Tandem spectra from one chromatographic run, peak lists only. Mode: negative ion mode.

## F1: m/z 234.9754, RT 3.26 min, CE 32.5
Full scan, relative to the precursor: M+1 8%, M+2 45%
207.9523(660)
197.7883(181)
180.0150(205)
148.9377(487)
110.8618(195)
108.8950(199)
92.1048(287)
92.0994(638)
59.0124(10000)

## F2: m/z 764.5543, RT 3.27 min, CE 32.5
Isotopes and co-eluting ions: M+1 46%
757.7616(117)
690.5573(1057)
689.5540(183)
687.5492(543)
679.5438(120)
545.2050(103)
527.8859(104)
462.2958(102)
414.2748(116)
255.2593(147)
255.2328(2437)
227.2014(2244)
224.0682(129)
170.0466(154)
169.0457(278)
168.0419(1079)
163.9534(116)
115.1568(104)
92.0992(315)
80.9618(302)
78.9576(2097)
61.9869(10000)
59.0123(500)

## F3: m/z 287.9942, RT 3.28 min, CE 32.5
264.1517(722)
203.9726(1144)
130.9392(707)
59.0123(10000)

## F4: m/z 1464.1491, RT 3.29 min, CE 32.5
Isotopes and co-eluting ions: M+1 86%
887.8046(419)
870.4974(370)
687.5446(10000)
365.7145(385)
331.8791(471)
222.8276(434)
185.2274(359)
168.0420(3286)
138.9876(341)

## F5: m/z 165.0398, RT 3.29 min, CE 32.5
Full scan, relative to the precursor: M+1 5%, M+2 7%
165.0400(1936)
149.0084(10000)
138.0546(116)
121.0281(505)
92.9999(257)
92.0982(300)
91.0205(395)
74.9892(739)

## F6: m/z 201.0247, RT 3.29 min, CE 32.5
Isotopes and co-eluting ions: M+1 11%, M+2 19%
201.0251(1354)
159.0138(395)
157.0346(862)
125.0957(329)
111.0803(199)
110.0902(251)
92.1042(196)
92.0989(298)
59.0123(10000)

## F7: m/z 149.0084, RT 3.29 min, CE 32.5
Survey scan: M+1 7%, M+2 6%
149.0086(10000)
92.0993(1770)
69.9270(492)
66.9703(477)
65.0130(602)

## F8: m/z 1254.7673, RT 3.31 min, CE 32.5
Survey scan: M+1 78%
1063.5303(1837)
929.3603(2253)
893.7435(2191)
558.3242(1820)
398.7360(1589)
255.1503(1980)
92.1000(10000)

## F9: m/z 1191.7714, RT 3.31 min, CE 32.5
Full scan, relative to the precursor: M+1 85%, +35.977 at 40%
969.6180(3188)
935.5325(1714)
915.6025(4482)
751.4429(4731)
709.4373(2202)
697.4344(3103)
607.3979(5093)
533.2734(3669)
479.2627(2262)
406.2880(1405)
389.2345(2917)
277.1800(7852)
275.1670(2472)
238.1087(1409)
231.1750(1915)
221.1542(10000)
205.1592(4656)
204.0867(1561)
95.0125(2185)
92.1022(4902)
83.0123(3313)

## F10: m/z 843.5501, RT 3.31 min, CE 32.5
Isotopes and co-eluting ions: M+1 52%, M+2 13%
480.3142(189)
306.2405(211)
305.2394(1094)
304.2357(1710)
303.2327(1460)
259.2439(191)
258.2427(170)
257.2384(582)
256.2355(1133)
255.2327(1298)
168.0420(247)
92.0988(617)
61.9869(10000)
60.0156(182)
59.0123(787)

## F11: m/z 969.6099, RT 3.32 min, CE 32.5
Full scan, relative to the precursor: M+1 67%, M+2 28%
751.4479(3765)
533.2772(4509)
137.8374(1587)
95.0124(1692)
92.1001(10000)
89.9596(1620)
71.0124(3298)

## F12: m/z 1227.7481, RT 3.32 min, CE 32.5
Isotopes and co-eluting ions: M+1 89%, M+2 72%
969.6021(8433)
813.0158(5815)
357.7299(4846)
322.7258(5244)
221.1546(10000)
164.9364(4712)
93.1315(4438)
92.1034(9839)
92.0975(7783)

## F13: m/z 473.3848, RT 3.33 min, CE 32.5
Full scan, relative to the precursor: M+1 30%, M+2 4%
473.3853(10000)
462.3790(508)
457.3544(3445)
387.2753(2893)
363.8866(504)
219.0872(3865)
208.8737(483)
138.9144(435)
92.1035(925)
92.0975(958)
50.9182(316)

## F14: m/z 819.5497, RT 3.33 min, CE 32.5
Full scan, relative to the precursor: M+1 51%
759.5256(459)
503.5225(406)
408.2770(493)
304.2375(494)
281.2402(1130)
280.2356(2205)
279.2327(2028)
257.2390(536)
256.2366(1042)
255.2328(1091)
131.0159(407)
92.1000(1166)
61.9868(10000)

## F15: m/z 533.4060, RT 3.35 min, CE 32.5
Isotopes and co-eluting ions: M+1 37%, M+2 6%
473.3858(8452)
457.3532(1393)
387.2750(1262)
219.0868(2039)
156.9567(348)
114.9489(372)
92.1009(883)
91.9935(384)
65.0977(299)
59.0124(10000)

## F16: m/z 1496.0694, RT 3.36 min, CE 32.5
845.9620(2637)
723.8839(3010)
535.1510(2783)
491.0066(3230)
458.2336(2917)
451.8523(2496)
353.8654(2443)
303.2327(10000)
255.2327(7114)
180.1349(2357)
118.8813(2174)
115.0269(2484)

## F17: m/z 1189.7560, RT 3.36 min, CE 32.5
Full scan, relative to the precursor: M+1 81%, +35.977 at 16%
994.1973(3782)
683.7306(3772)
432.9771(4011)
228.2576(3013)
180.7790(3074)
92.0999(10000)

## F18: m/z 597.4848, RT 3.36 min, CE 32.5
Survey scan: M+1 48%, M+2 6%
457.5649(187)
230.2784(168)
159.2906(165)
145.2039(201)
100.6450(133)
92.0999(183)
61.9869(10000)
61.8685(139)

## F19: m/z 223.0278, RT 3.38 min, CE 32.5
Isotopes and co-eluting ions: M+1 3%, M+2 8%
223.0278(10000)
206.9975(160)
101.0485(139)
93.0000(311)
92.1015(231)
92.0044(168)
77.9057(152)
74.9893(429)
59.0122(327)
50.9702(123)

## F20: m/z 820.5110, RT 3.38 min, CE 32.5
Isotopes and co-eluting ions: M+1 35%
746.5621(688)
678.5021(261)
482.6949(247)
283.2552(3433)
282.2519(9180)
281.2484(10000)
257.2383(1177)
256.2363(4121)
255.2327(4033)
224.0690(425)
168.0417(589)
78.9576(704)
63.9188(190)
63.0336(184)
59.0123(2026)

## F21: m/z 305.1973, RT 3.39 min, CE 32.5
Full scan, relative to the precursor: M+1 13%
305.1967(10000)
289.1674(6001)
219.0872(9185)
182.1331(1014)
110.9894(829)
81.8878(1044)
59.0124(814)

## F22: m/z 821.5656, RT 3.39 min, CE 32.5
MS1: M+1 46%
784.3658(159)
747.5721(226)
698.7814(171)
454.8850(178)
284.2579(308)
283.2555(1455)
282.2522(2267)
281.2480(1819)
258.2440(215)
257.2394(415)
256.2358(896)
255.2325(963)
248.9823(152)
246.2065(144)
92.0985(378)
68.9707(171)
61.9869(10000)
59.0123(451)

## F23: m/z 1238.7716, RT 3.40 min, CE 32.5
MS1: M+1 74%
1154.7156(2517)
651.5565(2327)
443.9579(2515)
331.8289(2271)
160.8243(2303)
92.1012(10000)

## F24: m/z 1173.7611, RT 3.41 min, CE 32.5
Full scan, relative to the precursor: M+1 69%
1173.7637(10000)
1089.7920(1071)
605.3853(1204)
513.5300(938)
387.2169(1492)
353.1919(1071)
277.1824(1506)
257.1543(7871)
166.9288(993)
128.9273(889)
92.1016(5303)

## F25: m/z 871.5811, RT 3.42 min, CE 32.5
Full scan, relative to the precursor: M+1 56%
305.2405(1058)
304.2366(1210)
303.2330(1272)
285.2718(464)
284.2680(1101)
283.2639(944)
111.0107(351)
92.1030(565)
92.0973(710)
68.0140(311)
61.9869(10000)

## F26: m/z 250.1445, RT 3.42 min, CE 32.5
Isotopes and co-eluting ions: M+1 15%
250.1443(10000)
146.8385(731)
99.0984(630)
92.1029(1973)
67.9609(567)
64.9990(595)

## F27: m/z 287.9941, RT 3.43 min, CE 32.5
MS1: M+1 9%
227.9728(730)
203.9727(1316)
150.1148(443)
92.1039(861)
92.0986(1193)
87.9148(556)
59.0123(10000)
57.9685(346)

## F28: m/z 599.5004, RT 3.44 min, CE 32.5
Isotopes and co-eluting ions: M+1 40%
515.1893(136)
267.3728(139)
168.5290(142)
156.2374(134)
85.2212(119)
61.9869(10000)
50.2353(104)

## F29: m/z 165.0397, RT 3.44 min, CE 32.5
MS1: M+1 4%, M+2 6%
165.0400(2017)
149.0084(10000)
138.0552(135)
121.0284(574)
93.0000(255)
92.1005(353)
91.0206(388)
80.9637(139)
79.9559(197)
74.9892(859)
73.0011(112)

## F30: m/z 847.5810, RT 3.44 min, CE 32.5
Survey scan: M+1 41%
675.7041(1188)
670.0554(1010)
618.9603(1053)
445.1242(1298)
332.2753(1046)
292.7702(986)
280.2363(1130)
106.8618(847)
106.1100(1092)
92.0996(4312)
61.9868(10000)

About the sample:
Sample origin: Homo sapiens
Mass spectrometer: Thermo Q Exactive Orbitrap
Material: cultured CD34+-derived reticulocytes
Extract: MeOH:MeCN:H2O (5:3:2)
Method: lipidomics, negative mode
Title: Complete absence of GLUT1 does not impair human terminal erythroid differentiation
